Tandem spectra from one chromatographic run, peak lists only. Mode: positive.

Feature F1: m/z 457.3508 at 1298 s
**short, below 10%** 89.0578; 142.9441; 185.1190; 199.1282; 217.0997; 455.4459
**medium, 10-40%** 164.9204; 184.9865; 261.1339
**tall, above 40% of base peak** 457.3493

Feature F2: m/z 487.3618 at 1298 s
**short, below 10%** 150.0860; 226.9530
**medium, 10-40%** 80.9465; 90.9770; 132.9879; 156.9546; 158.9630; 165.1117; 216.9196
**tall, above 40% of base peak** 487.3604

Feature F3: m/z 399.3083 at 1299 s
**short, below 10%** 79.0531; 307.1849
**medium, 10-40%** 81.0155; 90.9760; 94.0296; 101.0731; 156.9533; 194.1146; 387.2478
**tall, above 40% of base peak** 399.3088

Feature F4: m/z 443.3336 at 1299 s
**short, below 10%** 80.9454; 81.0975; 90.9792; 241.0019; 276.9030; 422.3050
**medium, 10-40%** 101.0712; 156.9555; 170.9705
**tall, above 40% of base peak** 443.3328

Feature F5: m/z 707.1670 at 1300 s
**short, below 10%** 55.0535; 90.9796; 92.9792; 101.0702; 226.9516; 242.9253; 337.1951; 371.9216; 608.6056
**tall, above 40% of base peak** 707.1661

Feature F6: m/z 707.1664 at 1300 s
**short, below 10%** 90.9786; 189.1044; 207.0325; 242.9266; 266.0191; 281.0473; 296.2969; 357.0641; 369.8990
**tall, above 40% of base peak** 707.1641

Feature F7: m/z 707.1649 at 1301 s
**short, below 10%** 73.0463; 90.9765; 160.0408; 224.0658; 242.9273; 266.9996; 283.0529; 705.5125
**medium, 10-40%** 226.9517
**tall, above 40% of base peak** 707.1653

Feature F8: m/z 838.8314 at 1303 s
**short, below 10%** 101.0700; 294.9401; 430.9144
**medium, 10-40%** 156.9540; 158.9643; 292.9303; 428.9095
**tall, above 40% of base peak** 90.9766; 226.9507; 362.9260

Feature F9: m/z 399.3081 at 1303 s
**short, below 10%** 69.0463; 101.0700; 109.0532; 129.9899; 197.9775; 213.1135; 255.1944
**medium, 10-40%** 81.0179; 86.0002
**tall, above 40% of base peak** 399.3085

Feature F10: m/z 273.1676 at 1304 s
**medium, 10-40%** 80.9469; 107.0827; 160.0356; 160.0717; 197.1158; 230.1427; 244.1334
**tall, above 40% of base peak** 159.0683; 172.0755; 273.1688

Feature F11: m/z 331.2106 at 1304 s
**short, below 10%** 80.9487; 91.0523; 156.9571; 158.0976; 167.1041; 277.2158; 287.1588; 299.1579; 301.1695
**tall, above 40% of base peak** 331.2097

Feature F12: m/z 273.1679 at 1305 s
**short, below 10%** 80.9482
**medium, 10-40%** 144.0443; 158.0621; 168.0823; 171.0903; 173.0786; 228.1373
**tall, above 40% of base peak** 159.0689; 172.0773; 273.1672

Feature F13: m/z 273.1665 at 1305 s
**medium, 10-40%** 102.0492; 120.0438; 130.0665; 145.0501; 160.0732; 169.1579; 172.0753; 173.0843
**tall, above 40% of base peak** 159.0676; 273.1672

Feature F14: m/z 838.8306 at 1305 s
**short, below 10%** 82.9426; 158.9496
**medium, 10-40%** 156.9542; 158.9648; 174.1289; 362.9272; 430.9112; 496.8915
**tall, above 40% of base peak** 90.9770; 226.9513

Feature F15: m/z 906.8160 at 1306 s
**medium, 10-40%** 59.0500; 158.9631; 292.9323; 362.9273; 496.8905; 768.8381
**tall, above 40% of base peak** 90.9769; 156.9541; 226.9509; 430.9144

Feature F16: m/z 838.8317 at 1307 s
**short, below 10%** 129.9892; 142.9368; 428.9161
**medium, 10-40%** 158.9637; 362.9274; 430.9143; 498.9014
**tall, above 40% of base peak** 90.9763; 156.9537; 226.9510

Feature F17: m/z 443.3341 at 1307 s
**short, below 10%** 95.0839; 112.8967; 160.0750; 170.9810; 172.9282; 189.1537; 238.9601; 248.1513
**medium, 10-40%** 132.9887
**tall, above 40% of base peak** 443.3344

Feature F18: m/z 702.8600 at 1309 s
**short, below 10%** 158.9636; 224.9418; 227.9545; 362.9240; 369.2027
**medium, 10-40%** 156.9568; 292.9290; 294.9380
**tall, above 40% of base peak** 90.9762; 226.9514

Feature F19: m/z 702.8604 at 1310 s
**short, below 10%** 143.0732; 224.9422; 292.9292; 294.9413; 700.6667
**medium, 10-40%** 156.9543; 158.9640; 362.9254
**tall, above 40% of base peak** 90.9763; 226.9515

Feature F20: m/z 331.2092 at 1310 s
**short, below 10%** 69.0687; 126.9626; 194.1157; 287.1537; 315.1914
**medium, 10-40%** 118.0675; 156.0850; 171.1052; 301.1715
**tall, above 40% of base peak** 331.2115

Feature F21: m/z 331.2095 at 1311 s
**short, below 10%** 109.1003; 158.0967; 195.1012; 236.1414; 260.1548; 289.1617; 299.1492
**medium, 10-40%** 171.1019; 174.1266
**tall, above 40% of base peak** 331.2095

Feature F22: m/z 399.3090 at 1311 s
**short, below 10%** 56.0566; 67.0013; 81.0173; 90.9768; 108.0377; 355.2143
**medium, 10-40%** 136.0706; 139.0177; 165.1133
**tall, above 40% of base peak** 399.3076

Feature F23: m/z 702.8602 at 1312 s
**short, below 10%** 45.0313; 224.9401; 226.9746; 292.9281; 294.9424; 362.9257
**medium, 10-40%** 156.9536; 158.9619
**tall, above 40% of base peak** 90.9762; 226.9515

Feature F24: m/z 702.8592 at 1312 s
**short, below 10%** 224.9410; 294.9341; 362.9215; 363.9307
**medium, 10-40%** 156.9543; 158.9642; 227.9544; 292.9279
**tall, above 40% of base peak** 90.9767; 226.9512

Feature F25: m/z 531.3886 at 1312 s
**short, below 10%** 73.0272; 119.0875; 130.1573; 158.9678; 198.1328; 216.9259; 226.1589; 226.9527
**medium, 10-40%** 90.9792
**tall, above 40% of base peak** 531.3846

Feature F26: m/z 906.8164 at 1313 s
**short, below 10%** 232.8985; 496.8943
**medium, 10-40%** 156.9547; 158.9648; 294.9363; 362.9255; 430.9135; 498.8990
**tall, above 40% of base peak** 90.9767; 226.9511

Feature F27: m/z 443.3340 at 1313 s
**short, below 10%** 98.9879; 205.0902; 235.1336; 238.9577; 261.1266; 307.1523; 315.1534; 369.3361
**medium, 10-40%** 441.2982
**tall, above 40% of base peak** 443.3322

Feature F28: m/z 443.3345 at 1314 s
**short, below 10%** 93.0674; 156.9552; 158.0960; 158.9641; 164.9355; 171.1041; 172.9330; 176.1388; 315.1639
**tall, above 40% of base peak** 443.3341

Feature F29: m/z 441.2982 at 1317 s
**medium, 10-40%** 101.0715; 123.1192; 156.1355; 156.9570; 172.1124; 185.0781; 308.1176; 353.7253; 424.2806
**tall, above 40% of base peak** 441.3010

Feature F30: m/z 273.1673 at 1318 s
**short, below 10%** 111.0841; 130.0646; 158.0652; 173.0778; 189.1259; 202.1226
**medium, 10-40%** 101.0745; 159.0677; 172.0780
**tall, above 40% of base peak** 273.1665

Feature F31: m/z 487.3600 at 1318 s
**short, below 10%** 165.1121; 175.0408; 192.0815
**medium, 10-40%** 80.9469; 90.9766; 158.9633; 194.1158; 216.9229; 226.9508
**tall, above 40% of base peak** 487.3609

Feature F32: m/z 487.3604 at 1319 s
**medium, 10-40%** 80.9469; 90.9775; 156.9551; 158.9652; 165.1107; 194.1169; 214.9129; 226.9515
**tall, above 40% of base peak** 216.9240; 487.3600

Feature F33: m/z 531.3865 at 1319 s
**short, below 10%** 173.1066; 226.9538; 240.1726; 258.9553; 280.2057; 430.3401; 529.4155
**medium, 10-40%** 90.9754; 158.9630
**tall, above 40% of base peak** 531.3855

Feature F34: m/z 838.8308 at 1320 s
**short, below 10%** 428.9027; 702.8604
**medium, 10-40%** 156.9553; 158.9645; 292.9312; 294.9363; 362.9275; 430.9133
**tall, above 40% of base peak** 90.9773; 226.9503

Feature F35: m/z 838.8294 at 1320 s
**short, below 10%** 142.9405
**medium, 10-40%** 158.9651; 292.9266; 294.9372; 362.9282; 430.9147; 496.8916
**tall, above 40% of base peak** 90.9769; 156.9542; 226.9518

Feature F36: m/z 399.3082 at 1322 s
**short, below 10%** 94.0269; 129.9855; 197.1231; 210.1112; 324.0057; 370.1032
**medium, 10-40%** 81.0178; 165.1106; 194.1164
**tall, above 40% of base peak** 399.3080

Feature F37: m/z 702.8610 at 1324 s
**short, below 10%** 59.0597; 133.0882; 224.9398; 362.9246; 700.6702
**medium, 10-40%** 156.9548; 158.9658; 292.9307
**tall, above 40% of base peak** 90.9765; 226.9515

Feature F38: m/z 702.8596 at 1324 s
**short, below 10%** 89.0598; 156.9545; 224.9407; 227.9545; 292.9283; 700.6701
**medium, 10-40%** 158.9651; 362.9274
**tall, above 40% of base peak** 90.9765; 226.9525

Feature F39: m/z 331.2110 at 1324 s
**short, below 10%** 93.0713; 143.0828; 158.0962; 172.1103
**medium, 10-40%** 167.0737; 170.9655; 193.1584; 199.1438; 303.7209
**tall, above 40% of base peak** 331.2092

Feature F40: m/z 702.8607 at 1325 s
**short, below 10%** 224.9396; 292.9271; 362.9232; 428.9012; 430.9110
**medium, 10-40%** 90.9768; 156.9560; 158.9642
**tall, above 40% of base peak** 226.9518

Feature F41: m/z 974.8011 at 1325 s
**medium, 10-40%** 156.9534; 158.9624; 198.9719; 224.9415; 296.9873; 362.9258; 430.9112; 496.8901
**tall, above 40% of base peak** 90.9764; 226.9516

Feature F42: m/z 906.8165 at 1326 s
**short, below 10%** 292.9289; 428.9036; 496.8928
**medium, 10-40%** 362.9268; 430.9211; 498.9074
**tall, above 40% of base peak** 90.9767; 156.9541; 158.9645; 226.9518

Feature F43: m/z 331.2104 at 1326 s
**short, below 10%** 259.0765
**medium, 10-40%** 85.9974; 144.0821; 148.0845; 156.1125; 156.9538; 265.1057; 273.1651; 301.1653
**tall, above 40% of base peak** 331.2095

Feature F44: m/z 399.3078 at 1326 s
**short, below 10%** 59.0587; 165.1142; 194.1179; 217.1000; 239.1125
**medium, 10-40%** 81.0185; 100.0747; 194.0711; 263.1618
**tall, above 40% of base peak** 399.3089

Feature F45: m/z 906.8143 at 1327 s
**short, below 10%** 147.0691; 294.9446; 498.8982
**medium, 10-40%** 156.9553; 158.9631; 224.9424; 362.9244; 430.9144
**tall, above 40% of base peak** 90.9762; 226.9507

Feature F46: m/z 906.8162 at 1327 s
**short, below 10%** 98.9238; 224.9426; 498.8969
**medium, 10-40%** 158.9658; 294.9386; 362.9275; 430.9138
**tall, above 40% of base peak** 90.9766; 156.9553; 226.9522

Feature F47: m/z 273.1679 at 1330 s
**short, below 10%** 93.0562; 103.0539; 123.0793; 145.0538; 173.0779; 175.0666; 205.0051
**medium, 10-40%** 159.0695; 172.0760
**tall, above 40% of base peak** 273.1674

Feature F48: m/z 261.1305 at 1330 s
**short, below 10%** 78.0333; 117.0592; 123.0430; 148.0635; 210.1775
**medium, 10-40%** 146.0629; 175.0629
**tall, above 40% of base peak** 261.1305

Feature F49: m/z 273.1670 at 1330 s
**short, below 10%** 130.0686; 144.0438; 184.9786
**medium, 10-40%** 80.0481; 120.0438; 146.0620; 172.0769; 175.0652
**tall, above 40% of base peak** 159.0672; 273.1670

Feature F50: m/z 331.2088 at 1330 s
**short, below 10%** 57.0690; 97.0627; 144.0804; 158.0943; 194.9999; 301.1608
**medium, 10-40%** 98.9838; 113.0637; 299.1519
**tall, above 40% of base peak** 331.2101

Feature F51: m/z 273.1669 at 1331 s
**short, below 10%** 68.0164; 120.0849; 131.0699; 181.0811
**medium, 10-40%** 105.0313; 159.0687; 172.0773; 184.0761; 186.0930
**tall, above 40% of base peak** 273.1658

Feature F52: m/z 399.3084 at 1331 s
**short, below 10%** 108.0449; 144.0799; 150.0855; 174.1296; 194.1174; 226.9512; 237.1057; 264.0885
**medium, 10-40%** 81.0188
**tall, above 40% of base peak** 399.3078

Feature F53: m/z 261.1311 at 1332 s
**short, below 10%** 104.0519; 117.0557; 119.0684; 131.9641; 174.0542; 177.0675
**medium, 10-40%** 94.0602; 146.0584; 147.0680
**tall, above 40% of base peak** 261.1302

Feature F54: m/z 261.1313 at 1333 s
**short, below 10%** 100.1251
**medium, 10-40%** 130.0631; 146.0621; 147.0677; 166.0602; 174.0523
**tall, above 40% of base peak** 261.1311

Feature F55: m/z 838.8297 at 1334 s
**short, below 10%** 156.9558; 498.8960; 498.9119; 564.8763
**medium, 10-40%** 158.9644; 294.9398; 362.9276; 430.9100
**tall, above 40% of base peak** 90.9766; 226.9520

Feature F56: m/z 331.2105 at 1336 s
**short, below 10%** 81.0689; 123.1183; 138.9774; 156.9570; 258.1243; 263.1588; 315.1884
**medium, 10-40%** 98.9842; 273.1629
**tall, above 40% of base peak** 331.2094

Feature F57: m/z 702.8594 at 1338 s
**short, below 10%** 91.9794; 158.9660; 224.9411; 227.9559; 292.9290; 294.9370; 430.9126
**medium, 10-40%** 362.9281
**tall, above 40% of base peak** 90.9770; 226.9515

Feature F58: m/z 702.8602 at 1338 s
**short, below 10%** 91.9805; 156.9555; 227.9547; 292.9282; 294.9397; 362.9289; 430.9103
**medium, 10-40%** 158.9639
**tall, above 40% of base peak** 90.9764; 226.9513

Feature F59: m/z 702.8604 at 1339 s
**short, below 10%** 156.9537; 216.9217; 227.9567; 292.9305; 430.9157
**medium, 10-40%** 158.9651; 294.9406; 362.9253
**tall, above 40% of base peak** 90.9768; 226.9518

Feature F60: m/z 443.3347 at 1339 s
**short, below 10%** 109.1071; 119.0716; 147.1018; 171.0158; 171.0904; 172.9240; 238.9580; 339.1844; 371.2104
**tall, above 40% of base peak** 443.3338

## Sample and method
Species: Pseudomonas aeruginosa
MS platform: timsTOF Pro
Sample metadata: time: grown to OD600 about 2; medium: LB medium; extract: methanol; strain: isolate ZG302383; material: bacterial cell pellet; method: reversed-phase C18 LC-MS, ESI positive, timsTOF Pro
Title: Pseudomonas aeruginosa clinical isolates
Repository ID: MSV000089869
